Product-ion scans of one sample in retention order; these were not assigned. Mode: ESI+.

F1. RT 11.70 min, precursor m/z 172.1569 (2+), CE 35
Peak m/z | Relative
142.717 | 140
163.667 | 999
255.153 | 110
272.251 | 116

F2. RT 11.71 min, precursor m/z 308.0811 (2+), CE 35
Peak m/z | Relative
130.038 | 999
131.112 | 71
179.164 | 55
243.495 | 264
244.249 | 38
270.522 | 485
271.130 | 34
276.596 | 561
290.119 | 30
299.471 | 966
300.270 | 120
355.179 | 87
356.317 | 157
357.073 | 940
358.209 | 123
383.092 | 61
411.116 | 115
467.958 | 51
485.255 | 118
486.145 | 730
487.200 | 95
539.303 | 40
540.158 | 206

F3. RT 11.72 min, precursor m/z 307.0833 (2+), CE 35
Peak m/z | Relative
130.013 | 897
242.666 | 287
269.595 | 298
275.638 | 437
289.222 | 41
298.551 | 797
299.246 | 74
355.080 | 999
356.154 | 73
381.063 | 72
409.203 | 126
466.239 | 36
484.100 | 637
485.165 | 67
538.092 | 166

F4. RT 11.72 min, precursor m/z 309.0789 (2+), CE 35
Peak m/z | Relative
130.011 | 999
131.189 | 112
243.974 | 114
244.585 | 199
245.204 | 54
262.603 | 45
271.442 | 370
277.386 | 610
278.161 | 45
290.932 | 52
300.385 | 945
301.178 | 56
357.055 | 226
358.067 | 323
359.127 | 883
360.147 | 58
385.239 | 77
412.059 | 55
413.135 | 102
486.317 | 98
487.388 | 332
488.127 | 546
489.260 | 56
541.098 | 77
542.159 | 138

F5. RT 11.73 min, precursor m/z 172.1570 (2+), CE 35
Peak m/z | Relative
142.716 | 144
163.724 | 999
255.231 | 107
272.253 | 129

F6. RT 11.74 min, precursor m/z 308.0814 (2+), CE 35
Peak m/z | Relative
130.123 | 863
131.091 | 50
179.038 | 33
243.513 | 318
261.816 | 37
270.451 | 341
271.181 | 30
276.514 | 437
299.597 | 916
355.147 | 75
356.168 | 94
357.116 | 999
358.242 | 47
383.067 | 63
411.177 | 109
485.196 | 102
486.105 | 540
487.209 | 85
539.991 | 150

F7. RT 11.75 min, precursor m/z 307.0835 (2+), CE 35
Peak m/z | Relative
130.026 | 815
178.990 | 34
242.616 | 223
243.224 | 62
261.167 | 30
269.653 | 327
275.560 | 341
276.171 | 32
288.934 | 60
298.565 | 745
299.208 | 89
355.066 | 999
356.194 | 48
380.996 | 69
409.144 | 165
484.133 | 724
485.043 | 46
538.130 | 179

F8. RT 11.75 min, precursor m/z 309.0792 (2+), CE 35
Peak m/z | Relative
130.030 | 999
131.140 | 126
181.165 | 34
244.421 | 312
245.220 | 43
262.929 | 48
271.046 | 154
271.772 | 271
277.471 | 594
278.165 | 48
291.065 | 60
300.394 | 975
301.222 | 98
357.038 | 175
358.176 | 261
359.133 | 851
360.198 | 44
385.035 | 82
411.158 | 36
412.125 | 50
413.152 | 102
470.237 | 33
486.211 | 80
487.172 | 253
488.088 | 568
489.283 | 60
541.328 | 72
542.221 | 163

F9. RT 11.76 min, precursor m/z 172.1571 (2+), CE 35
Peak m/z | Relative
142.640 | 128
163.651 | 999
255.156 | 113
272.214 | 111

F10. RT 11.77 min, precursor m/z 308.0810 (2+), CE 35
Peak m/z | Relative
130.002 | 999
131.119 | 37
178.975 | 43
243.005 | 81
243.699 | 218
245.071 | 33
270.519 | 319
271.240 | 46
276.527 | 493
277.226 | 42
299.547 | 979
300.262 | 76
355.062 | 93
356.311 | 168
357.139 | 949
358.042 | 78
383.178 | 64
411.225 | 109
468.069 | 31
485.305 | 123
486.141 | 671
487.181 | 64
540.152 | 168

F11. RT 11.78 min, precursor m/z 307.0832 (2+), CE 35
Peak m/z | Relative
130.028 | 798
131.101 | 30
179.174 | 33
242.594 | 234
243.263 | 45
260.860 | 57
269.650 | 280
270.407 | 38
275.676 | 494
289.158 | 67
298.578 | 772
299.211 | 80
355.114 | 999
356.189 | 75
381.121 | 54
409.061 | 122
484.097 | 577
485.210 | 92
538.226 | 144

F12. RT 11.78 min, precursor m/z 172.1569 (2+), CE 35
Peak m/z | Relative
142.662 | 124
163.659 | 999
255.169 | 98
272.278 | 126

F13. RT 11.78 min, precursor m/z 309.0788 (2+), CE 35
Peak m/z | Relative
130.017 | 999
131.102 | 122
243.448 | 36
244.477 | 266
245.166 | 58
271.399 | 355
277.383 | 526
278.221 | 34
290.991 | 85
300.366 | 984
301.218 | 76
357.076 | 224
358.097 | 244
359.118 | 858
360.109 | 44
385.032 | 41
412.138 | 50
413.078 | 132
470.122 | 41
486.101 | 107
487.127 | 251
488.130 | 568
489.174 | 63
541.164 | 70
542.098 | 137

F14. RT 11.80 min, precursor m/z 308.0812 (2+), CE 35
Peak m/z | Relative
130.039 | 880
130.984 | 47
242.965 | 71
243.586 | 241
270.572 | 395
276.578 | 534
290.172 | 38
299.499 | 937
300.300 | 68
355.174 | 91
356.260 | 115
357.092 | 999
358.214 | 79
382.941 | 68
411.009 | 134
485.578 | 196
486.207 | 508
487.214 | 80
540.211 | 154

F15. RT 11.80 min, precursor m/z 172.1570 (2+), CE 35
Peak m/z | Relative
142.620 | 121
163.680 | 999
255.118 | 93
272.205 | 120

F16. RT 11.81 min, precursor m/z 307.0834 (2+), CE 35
Peak m/z | Relative
130.013 | 844
164.160 | 31
231.071 | 31
242.757 | 332
260.890 | 74
269.647 | 299
275.618 | 365
288.983 | 141
298.563 | 798
299.300 | 113
355.152 | 999
356.114 | 97
380.980 | 72
409.078 | 116
484.128 | 648
485.238 | 84
538.189 | 175

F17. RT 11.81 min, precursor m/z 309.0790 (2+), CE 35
Peak m/z | Relative
130.017 | 956
131.116 | 110
243.561 | 39
244.647 | 344
263.230 | 34
271.460 | 425
277.419 | 615
291.053 | 120
300.376 | 999
301.224 | 30
357.182 | 238
358.131 | 284
359.129 | 853
360.206 | 35
385.147 | 35
411.258 | 35
412.126 | 50
413.238 | 94
486.095 | 108
487.158 | 289
488.129 | 520
489.146 | 41
541.307 | 75
542.184 | 127

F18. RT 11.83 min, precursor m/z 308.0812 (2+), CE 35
Peak m/z | Relative
130.036 | 999
131.079 | 46
179.098 | 49
233.089 | 32
243.486 | 312
262.126 | 34
270.027 | 77
270.677 | 336
276.531 | 470
290.004 | 90
298.968 | 231
299.803 | 763
355.137 | 105
356.323 | 155
357.130 | 993
358.051 | 42
383.075 | 65
411.152 | 120
484.103 | 49
485.394 | 183
486.121 | 635
487.121 | 71
540.159 | 156

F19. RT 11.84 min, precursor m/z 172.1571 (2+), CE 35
Peak m/z | Relative
142.597 | 123
163.730 | 999
255.129 | 132
272.272 | 122

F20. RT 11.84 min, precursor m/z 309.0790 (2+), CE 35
Peak m/z | Relative
130.017 | 924
131.109 | 107
243.924 | 144
244.622 | 168
245.247 | 45
263.015 | 60
270.937 | 147
271.684 | 270
277.021 | 207
277.661 | 303
290.912 | 140
300.371 | 999
301.119 | 49
357.056 | 303
358.193 | 283
359.151 | 763
385.140 | 44
411.154 | 39
412.110 | 34
413.055 | 114
486.136 | 117
487.115 | 266
488.129 | 463
541.201 | 62
542.193 | 113

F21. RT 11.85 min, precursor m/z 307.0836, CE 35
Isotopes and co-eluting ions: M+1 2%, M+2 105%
Peak m/z | Relative
130.037 | 999
144.106 | 45
164.194 | 49
179.138 | 39
231.096 | 34
246.908 | 38
261.057 | 125
289.108 | 188
290.048 | 35
299.272 | 57

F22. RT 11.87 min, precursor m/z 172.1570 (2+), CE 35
Peak m/z | Relative
142.624 | 125
163.678 | 999
255.144 | 101
272.257 | 117

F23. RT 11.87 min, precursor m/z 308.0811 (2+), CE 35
Peak m/z | Relative
130.052 | 961
131.112 | 37
179.140 | 85
232.997 | 32
243.441 | 308
244.308 | 35
270.548 | 335
276.529 | 471
277.173 | 32
290.087 | 87
299.475 | 944
300.200 | 95
355.124 | 98
356.087 | 91
357.113 | 999
358.193 | 83
383.008 | 57
411.131 | 135
468.146 | 34
484.198 | 41
486.011 | 753
487.205 | 77
540.170 | 146

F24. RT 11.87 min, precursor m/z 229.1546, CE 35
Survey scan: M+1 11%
Peak m/z | Relative
70.006 | 155
114.010 | 35
124.121 | 78
142.122 | 999
169.942 | 102
183.140 | 50
211.147 | 76

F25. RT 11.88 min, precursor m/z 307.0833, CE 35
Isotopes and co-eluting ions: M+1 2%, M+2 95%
Peak m/z | Relative
130.011 | 999
144.076 | 73
145.059 | 54
164.169 | 60
243.158 | 90
261.066 | 173
276.186 | 76
289.143 | 293
290.256 | 48
299.172 | 82

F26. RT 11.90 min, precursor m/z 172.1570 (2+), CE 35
Peak m/z | Relative
142.665 | 142
163.706 | 999
255.238 | 106
272.228 | 126

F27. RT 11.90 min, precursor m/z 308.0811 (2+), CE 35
Peak m/z | Relative
130.084 | 956
131.146 | 44
179.150 | 70
243.457 | 310
245.190 | 32
261.861 | 42
270.520 | 342
276.483 | 478
277.174 | 53
290.133 | 108
299.486 | 868
300.185 | 90
355.182 | 102
356.326 | 158
357.093 | 999
358.114 | 56
383.009 | 52
410.993 | 135
468.025 | 39
484.045 | 51
485.370 | 119
486.138 | 620
487.122 | 65
540.274 | 144

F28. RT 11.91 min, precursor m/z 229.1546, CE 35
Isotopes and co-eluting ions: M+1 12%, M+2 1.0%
Peak m/z | Relative
69.995 | 154
114.092 | 50
124.112 | 65
142.134 | 999
170.168 | 77
183.127 | 54
211.100 | 88

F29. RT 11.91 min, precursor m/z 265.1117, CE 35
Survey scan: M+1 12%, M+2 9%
Peak m/z | Relative
122.052 | 895
144.069 | 486
149.070 | 999
207.054 | 32
234.153 | 76
247.120 | 77
248.140 | 41
255.830 | 44

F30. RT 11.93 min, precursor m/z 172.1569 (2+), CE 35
Peak m/z | Relative
142.684 | 123
163.677 | 999
255.178 | 105
272.289 | 121

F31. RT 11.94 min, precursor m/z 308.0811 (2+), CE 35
Peak m/z | Relative
130.054 | 999
131.078 | 66
146.138 | 31
179.073 | 78
233.244 | 36
243.614 | 356
245.190 | 35
262.119 | 48
270.516 | 341
276.480 | 555
277.148 | 38
290.186 | 150
299.002 | 206
299.618 | 658
300.293 | 66
355.160 | 108
356.430 | 215
357.050 | 949
358.153 | 95
382.942 | 74
411.118 | 149
484.162 | 34
486.019 | 869
487.163 | 52
540.128 | 145

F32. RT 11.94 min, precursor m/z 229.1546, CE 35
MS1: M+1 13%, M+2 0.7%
Peak m/z | Relative
70.009 | 167
114.094 | 44
124.104 | 72
142.056 | 999
170.167 | 82
183.229 | 40
211.058 | 79

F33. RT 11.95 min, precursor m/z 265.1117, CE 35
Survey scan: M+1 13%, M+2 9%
Peak m/z | Relative
122.069 | 858
144.054 | 424
149.152 | 999
234.102 | 76
247.134 | 86
248.186 | 36

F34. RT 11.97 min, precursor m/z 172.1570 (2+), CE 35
Peak m/z | Relative
142.668 | 128
163.687 | 999
255.184 | 113
272.240 | 127

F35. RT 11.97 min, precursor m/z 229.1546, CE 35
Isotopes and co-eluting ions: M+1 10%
Peak m/z | Relative
69.996 | 155
114.115 | 35
124.004 | 70
126.146 | 30
142.088 | 999
170.098 | 70
183.057 | 53
211.078 | 58

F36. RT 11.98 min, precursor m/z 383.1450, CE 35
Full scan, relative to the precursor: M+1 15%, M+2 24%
Peak m/z | Relative
157.031 | 37
203.087 | 999
221.080 | 125
365.122 | 74

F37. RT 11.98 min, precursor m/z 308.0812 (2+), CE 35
Peak m/z | Relative
130.060 | 851
131.145 | 39
146.207 | 37
179.206 | 73
232.896 | 34
243.435 | 202
261.861 | 78
270.548 | 344
276.546 | 458
277.247 | 44
290.056 | 204
299.477 | 803
300.168 | 74
355.141 | 82
356.972 | 999
358.231 | 69
383.002 | 52
411.064 | 112
485.184 | 89
486.139 | 621
487.258 | 75
540.227 | 137

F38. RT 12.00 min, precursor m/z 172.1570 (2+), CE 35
Peak m/z | Relative
142.642 | 134
163.719 | 999
255.111 | 119
272.231 | 131

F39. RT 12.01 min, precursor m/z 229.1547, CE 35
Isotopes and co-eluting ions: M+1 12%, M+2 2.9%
Peak m/z | Relative
70.101 | 162
113.973 | 48
124.077 | 72
126.126 | 31
142.057 | 999
169.987 | 100
183.128 | 57
211.039 | 81

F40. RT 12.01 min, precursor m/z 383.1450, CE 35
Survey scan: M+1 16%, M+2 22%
Peak m/z | Relative
157.066 | 36
203.070 | 999
221.163 | 114
365.119 | 58

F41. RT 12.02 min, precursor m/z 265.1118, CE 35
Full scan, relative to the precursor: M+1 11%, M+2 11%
Peak m/z | Relative
122.143 | 797
144.014 | 435
149.077 | 999
150.166 | 32
207.113 | 44
234.015 | 50
247.101 | 91
248.104 | 36
255.768 | 42

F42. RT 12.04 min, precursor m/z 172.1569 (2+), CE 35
Peak m/z | Relative
142.663 | 137
163.695 | 999
255.114 | 110
272.309 | 117

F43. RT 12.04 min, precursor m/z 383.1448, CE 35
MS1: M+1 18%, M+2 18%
Peak m/z | Relative
157.112 | 37
203.111 | 999
221.065 | 119
365.146 | 55

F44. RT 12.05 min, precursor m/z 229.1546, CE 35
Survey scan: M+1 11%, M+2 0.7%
Peak m/z | Relative
70.033 | 195
114.099 | 46
124.138 | 86
126.163 | 32
142.071 | 999
169.990 | 110
183.197 | 35
211.081 | 70

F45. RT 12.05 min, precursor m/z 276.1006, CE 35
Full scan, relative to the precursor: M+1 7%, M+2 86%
Peak m/z | Relative
138.156 | 97
168.084 | 143
186.108 | 395
200.124 | 999
232.101 | 126
244.087 | 419
258.035 | 35

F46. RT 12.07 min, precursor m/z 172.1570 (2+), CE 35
Peak m/z | Relative
142.673 | 134
163.704 | 999
255.214 | 107
272.289 | 121

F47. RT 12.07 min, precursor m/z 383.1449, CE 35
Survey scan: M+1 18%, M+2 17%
Peak m/z | Relative
157.051 | 37
203.109 | 999
221.174 | 124
365.112 | 61

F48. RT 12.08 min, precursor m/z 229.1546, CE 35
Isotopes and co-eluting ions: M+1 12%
Peak m/z | Relative
70.023 | 187
114.068 | 42
124.080 | 65
142.075 | 999
170.145 | 95
183.164 | 45
211.054 | 80

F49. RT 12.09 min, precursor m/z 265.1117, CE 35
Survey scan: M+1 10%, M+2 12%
Peak m/z | Relative
122.122 | 799
144.091 | 428
149.083 | 999
207.033 | 40
234.140 | 71
247.227 | 80
248.132 | 35
255.764 | 52

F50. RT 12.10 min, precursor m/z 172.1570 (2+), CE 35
Peak m/z | Relative
142.651 | 137
163.702 | 999
255.161 | 104
272.324 | 120

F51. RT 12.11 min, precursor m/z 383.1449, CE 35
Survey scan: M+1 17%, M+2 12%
Peak m/z | Relative
157.079 | 33
203.130 | 999
221.049 | 107
365.167 | 47

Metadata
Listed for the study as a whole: Physcomitrium patens, blank sample
Acquired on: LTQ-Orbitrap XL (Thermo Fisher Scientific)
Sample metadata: tissue: gametophore; organism: Physcomitrium patens; treatment: 34S treatment; strain: Gransden
Dataset: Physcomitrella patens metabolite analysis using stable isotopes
